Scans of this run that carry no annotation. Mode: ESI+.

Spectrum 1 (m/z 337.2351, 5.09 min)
{"ions": [[142.0865, 101], [143.0107, 107], [156.9451, 95], [190.9358, 89], [235.1218, 92], [240.8858, 89], [271.8629, 98], [274.8996, 171], [313.1994, 144], [331.2126, 229], [332.2186, 128], [335.2077, 128], [335.2333, 104], [337.2346, 999]]}

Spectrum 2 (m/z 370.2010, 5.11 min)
{"ions": [[122.0243, 599], [132.0108, 753], [133.0924, 476], [147.0778, 538], [189.1339, 553], [212.9135, 492], [247.9319, 691], [310.1749, 630], [311.1876, 538], [323.1701, 568], [348.9742, 938], [351.0058, 630], [362.1904, 507], [368.2781, 999]]}

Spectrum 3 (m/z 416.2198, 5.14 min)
{"ions": [[81.0697, 46], [119.0836, 42], [263.2328, 35], [309.9492, 36], [309.9896, 35], [373.0735, 35], [373.2371, 73], [381.3156, 48], [389.2062, 58], [397.1495, 36], [398.2129, 52], [400.4805, 54], [414.3144, 52], [416.2199, 999]]}

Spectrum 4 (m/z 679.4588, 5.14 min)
{"ions": [[162.1113, 114], [173.0912, 36], [184.0739, 40], [260.9256, 38], [275.1568, 40], [344.7690, 38], [354.1620, 38], [364.9307, 44], [457.3711, 41], [541.6903, 45], [561.6484, 37], [645.1347, 38], [653.9779, 45], [679.4620, 999]]}

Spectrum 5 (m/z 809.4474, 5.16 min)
{"ions": [[121.0258, 95], [184.0712, 170], [232.8837, 92], [274.0393, 102], [341.3148, 88], [398.2223, 129], [416.2170, 999], [417.2190, 489], [418.2311, 119], [438.0783, 95], [494.3198, 119], [594.4468, 95], [747.0287, 156], [748.7751, 112]]}

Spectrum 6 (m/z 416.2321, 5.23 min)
{"ions": [[109.0977, 345], [119.0830, 999], [147.0604, 370], [161.1315, 444], [173.1332, 370], [188.1520, 382], [195.1719, 580], [263.2390, 370], [313.2115, 469], [353.0618, 407], [393.1704, 358], [394.0129, 506], [398.4903, 382], [405.2204, 395]]}

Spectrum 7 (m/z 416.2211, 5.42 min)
{"ions": [[135.0767, 31], [136.0676, 32], [148.8957, 33], [149.1339, 32], [264.0998, 59], [286.1419, 37], [297.0331, 41], [394.0324, 41], [396.4742, 33], [397.3077, 103], [398.2074, 65], [399.3328, 52], [400.3223, 33], [416.2166, 999]]}

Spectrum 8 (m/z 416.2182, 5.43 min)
{"ions": [[119.0856, 69], [151.1091, 46], [163.1123, 44], [167.0026, 44], [176.0597, 51], [255.2158, 50], [383.3302, 46], [397.3093, 200], [398.2268, 48], [398.2962, 46], [399.3226, 51], [400.3199, 44], [414.3240, 52], [416.2193, 999]]}

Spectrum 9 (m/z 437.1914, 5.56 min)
{"ions": [[129.1024, 47], [137.0614, 68], [142.0291, 64], [157.1217, 44], [198.0570, 45], [202.1629, 44], [268.2628, 62], [299.2584, 999], [380.2313, 51], [382.3369, 64], [384.0038, 48], [422.2678, 165], [423.2592, 51], [437.1929, 135]]}

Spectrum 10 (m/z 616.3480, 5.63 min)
{"ions": [[212.9148, 491], [243.9397, 596], [245.9373, 678], [246.9189, 689], [254.9252, 473], [289.9417, 456], [313.2714, 865], [331.9559, 742], [393.9708, 502], [411.9810, 432], [455.9916, 485], [477.9908, 444], [540.0063, 853], [616.3399, 999]]}

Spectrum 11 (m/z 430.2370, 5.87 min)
{"ions": [[145.0591, 191], [154.9599, 100], [187.0771, 97], [251.2346, 97], [280.2597, 117], [298.2873, 128], [299.2708, 91], [326.2710, 268], [327.2741, 88], [327.2893, 111], [398.2124, 111], [412.1156, 102], [413.3158, 114], [430.2370, 999]]}

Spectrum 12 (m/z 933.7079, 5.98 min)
{"ions": [[243.0898, 62], [261.0991, 31], [319.1992, 82], [337.2062, 306], [338.2094, 81], [339.2182, 22], [343.2230, 39], [355.2158, 999], [356.2166, 202], [373.2294, 71], [635.4573, 912], [636.4617, 417], [637.4171, 34], [637.4673, 102]]}

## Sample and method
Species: Homo sapiens
Instrument: impact
Sample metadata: method: C18 reverse phase, ESI positive, Maxis Impact HD; extract: ethanol-water (9:1); time: day 24; clinical group: healthy; material: feces
Dataset: Malawi Legume Study
Tags: Stool, metabolomics
MassIVE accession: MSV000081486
